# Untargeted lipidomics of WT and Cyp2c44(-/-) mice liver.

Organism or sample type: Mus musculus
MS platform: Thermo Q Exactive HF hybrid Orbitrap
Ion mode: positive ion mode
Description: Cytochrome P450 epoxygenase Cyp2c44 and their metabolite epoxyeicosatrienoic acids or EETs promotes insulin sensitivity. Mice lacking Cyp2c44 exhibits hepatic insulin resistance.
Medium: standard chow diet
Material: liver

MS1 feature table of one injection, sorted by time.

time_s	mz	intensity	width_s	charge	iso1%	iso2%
96	358.1854	5.2e6	19	-	-	-
96	385.1833	5.2e6	14	-	-	-
96	325.1632	5.1e6	19	-	-	-
96	397.1832	4.7e6	15	-	-	-
96	432.2225	4.7e6	31	-	-	-
96	406.2070	4.0e6	24	-	-	-
96	462.2329	3.7e6	15	-	-	-
96	295.1529	3.2e6	18	-	-	-
96	223.1329	3.2e6	23	-	-	-
96	418.2071	2.9e6	19	-	-	-
96	474.2330	2.9e6	23	-	-	-
96	443.2250	2.8e6	19	-	-	-
96	464.2851	2.4e6	30	-	-	-
96	341.1364	2.2e6	14	-	-	-
96	403.1725	2.2e6	13	-	-	-
96	404.1912	2.2e6	15	-	-	-
96	430.2065	1.6e6	18	-	-	-
96	375.2011	1.6e6	15	-	-	-
96	451.2321	1.6e6	20	-	-	-
96	518.2601	1.5e6	26	-	-	-
96	460.2174	1.4e6	17	-	-	-
96	393.1877	1.4e6	18	-	-	-
96	494.2604	1.4e6	28	-	-	-
96	529.2612	1.2e6	16	-	-	-
96	509.2752	1.2e6	33	-	-	-
96	562.2862	1.2e6	30	-	-	-
96	527.2452	1.1e6	16	-	-	-
96	517.2613	1.0e6	5	-	-	-
96	540.3014	1.7e6	13	-	-	-
96	445.2413	1.3e6	18	-	-	-
96	492.2446	1.3e6	25	-	-	-
97	406.2432	8.9e6	14	1	21	-
97	297.1696	6.0e6	20	-	-	-
97	241.1434	4.8e6	22	-	-	-
97	482.2593	3.2e6	11	-	-	-
97	331.2104	2.6e6	8	-	-	-
97	216.1595	1.9e6	15	-	-	-
97	459.2197	1.6e6	29	-	-	-
97	256.1623	1.3e6	7	-	-	-
97	460.2709	1.2e6	3	-	-	-
98	466.2643	6.7e6	16	1	27	-
98	413.1569	2.3e6	15	-	-	-
98	284.1492	1.9e6	8	-	-	-
98	309.2270	1.6e6	3	-	-	-
99	290.1960	1.0e7	13	1	14	-
99	450.2329	4.4e6	20	-	-	-
99	459.2578	1.5e6	34	-	-	-
99	424.2173	1.2e6	16	-	-	-
99	596.3286	1.0e6	15	-	-	-
100	388.2326	8.6e6	29	1	19	-
100	450.2694	8.6e6	21	1	26	-
100	299.1853	7.6e6	8	1	14	29
100	383.2048	4.2e6	18	-	-	-
100	455.2248	3.5e6	16	1	31	-
100	248.1854	2.9e6	5	-	-	-
100	371.2058	2.8e6	22	-	-	-
100	433.2427	2.3e6	11	-	-	-
100	423.1986	2.3e6	19	-	-	-
100	444.2222	2.2e6	20	-	-	-
100	481.2405	1.6e6	24	-	-	-
100	321.1676	1.6e6	6	-	-	-
100	361.2218	1.5e6	18	-	-	-
100	471.2578	1.2e6	29	-	-	-
100	557.2944	1.2e6	32	-	-	-
100	301.2005	1.1e6	6	-	-	-
100	471.1986	1.0e6	15	-	-	-
100	316.2118	9.1e6	14	1	17	-
100	464.2486	4.7e6	25	-	-	-
100	369.1890	4.0e6	19	-	-	-
100	386.2163	3.9e6	22	-	-	-
100	446.2742	3.6e6	46	-	-	-
100	425.2146	3.3e6	21	-	-	-
100	342.1902	3.3e6	19	-	-	-
100	339.1795	3.3e6	27	-	-	-
100	228.1595	2.8e6	5	-	-	-
100	415.2321	2.6e6	21	-	-	-
100	284.1856	2.4e6	12	-	-	-
100	441.2091	2.3e6	19	-	-	-
100	267.0993	2.3e6	4	-	-	-
100	562.3221	2.2e6	37	-	-	-
100	365.1953	2.1e6	27	-	-	-
100	488.2490	2.0e6	32	-	-	-
100	468.2804	1.9e6	18	-	-	-
100	528.3003	1.9e6	15	-	-	-
100	322.2222	1.8e6	8	-	-	-
100	452.2858	1.7e6	28	-	-	-
100	511.2504	1.6e6	25	-	-	-
100	538.2862	1.3e6	22	-	-	-
100	525.2664	1.3e6	17	-	-	-
100	484.2746	1.3e6	5	-	-	-
100	569.2939	1.2e6	22	-	-	-
100	527.2830	1.2e6	11	-	-	-
100	439.1725	1.1e6	5	-	-	-
100	553.2988	1.1e6	11	-	-	-
100	363.1774	1.1e6	6	-	-	-
100	550.2862	1.1e6	24	-	-	-
100	541.2986	1.0e6	29	-	-	-
101	283.1539	8.6e6	17	1	16	-
101	267.1590	7.1e6	19	1	15	-
101	410.2386	5.9e6	6	1	30	-
101	356.2062	4.4e6	17	-	-	-
101	396.2225	4.1e6	11	-	-	-
101	274.2012	3.8e6	6	-	-	-
101	225.1485	2.6e6	29	-	-	-
101	513.2664	2.5e6	16	1	37	-
101	397.2214	2.5e6	30	-	-	-
101	309.1692	2.5e6	33	-	-	-
101	428.2273	2.3e6	23	-	-	-
101	458.2377	2.2e6	26	-	-	-
101	305.1595	2.2e6	3	-	-	-
101	524.3062	2.2e6	22	-	-	-
101	437.2145	2.1e6	18	-	-	-
101	423.2374	1.9e6	24	-	-	-
101	491.2845	1.8e6	6	-	-	-
101	385.1621	1.5e6	19	-	-	-
101	480.2439	1.4e6	25	-	-	-
101	407.2057	1.3e6	26	-	-	-
101	555.2778	1.3e6	26	-	-	-
101	398.2154	1.3e6	23	-	-	-
101	345.2272	1.3e6	27	-	-	-
101	435.2584	1.2e6	6	-	-	-
101	433.2254	1.1e6	28	-	-	-
101	479.2244	1.0e6	14	-	-	-
102	416.2274	6.2e6	30	1	26	-
102	394.2437	5.5e6	21	1	24	-
102	438.2695	4.1e6	18	-	-	-
102	418.2791	3.9e6	26	-	-	-
102	287.1852	2.7e6	25	-	-	-
102	441.2466	2.7e6	24	-	-	-
102	438.2331	2.2e6	19	-	-	-
102	373.1857	1.8e6	8	-	-	-
102	526.2852	1.8e6	9	-	-	-
102	279.1588	1.8e6	26	-	-	-
102	516.2798	1.7e6	32	-	-	-
102	207.1378	1.7e6	42	-	-	-
102	453.1881	1.0e6	6	-	-	-
103	301.1645	5.7e6	18	-	-	-
103	460.2536	3.8e6	32	1	25	-
103	476.2658	3.8e6	6	1	44	-
103	475.2714	2.0e6	16	-	-	-
103	512.3059	1.5e6	19	-	-	-
103	421.2223	1.3e6	32	-	-	-
104	213.1483	9.8e6	8	1	14	-
104	454.2644	8.5e6	6	1	28	-
104	269.1747	7.2e6	15	1	19	-
104	289.1646	7.1e6	6	-	-	-
104	286.2012	4.3e6	16	-	-	-
104	504.2797	4.2e6	33	1	26	-
104	292.2118	3.6e6	5	-	-	-
104	260.1856	2.9e6	9	-	-	-
104	508.2753	2.9e6	36	-	-	-
104	427.2304	2.8e6	20	-	-	-
104	508.3110	2.4e6	33	-	-	-
104	353.1949	2.2e6	27	-	-	-
104	348.2743	2.1e6	4	-	-	-
104	520.3106	2.1e6	36	-	-	-
104	414.2112	1.9e6	23	-	-	-
104	578.3172	1.9e6	33	-	-	-
104	243.1591	1.9e6	9	-	-	-
104	483.2563	1.8e6	34	-	-	-
104	532.2752	1.5e6	31	-	-	-
104	384.2955	1.5e6	3	-	-	-
104	465.2496	1.4e6	26	-	-	-
104	485.2728	1.3e6	21	-	-	-
104	285.2060	1.3e6	6	-	-	-
104	419.2635	1.3e6	20	-	-	-
104	590.3167	1.2e6	35	-	-	-
104	571.3100	1.0e6	10	-	-	-
104	479.2650	1.0e6	37	-	-	-
105	432.2587	9.8e6	33	1	23	-
105	344.2065	8.9e6	27	1	20	-
105	364.1962	8.0e6	13	-	-	-
105	285.1696	7.9e6	9	1	17	-
105	452.2486	7.0e6	10	-	-	-
105	374.2534	5.2e6	9	1	21	-
105	311.1852	4.8e6	50	-	-	-
105	490.2643	4.2e6	40	1	26	-
105	488.2848	4.2e6	27	1	27	-
105	399.2374	2.9e6	30	-	-	-
105	417.2480	2.7e6	14	-	-	-
105	355.2114	2.6e6	33	-	-	-
105	502.2645	2.4e6	29	-	-	-
105	357.2269	2.3e6	10	-	-	-
105	345.1908	2.2e6	29	-	-	-
105	472.2532	2.2e6	32	-	-	-
105	318.2271	2.1e6	23	-	-	-
105	564.3379	2.1e6	27	-	-	-
105	499.2509	2.0e6	22	-	-	-
105	580.3333	1.9e6	33	-	-	-
105	501.2674	1.6e6	20	-	-	-
105	300.2533	1.6e6	16	-	-	-
105	497.2719	1.5e6	25	-	-	-
105	495.2563	1.5e6	21	-	-	-
105	264.1441	1.4e6	4	-	-	-
105	439.2703	1.4e6	30	-	-	-
105	576.3020	1.4e6	31	-	-	-
105	499.2889	1.3e6	27	-	-	-
105	479.2845	1.2e6	5	-	-	-
105	308.2067	1.1e6	8	-	-	-
105	473.2739	1.1e6	24	-	-	-
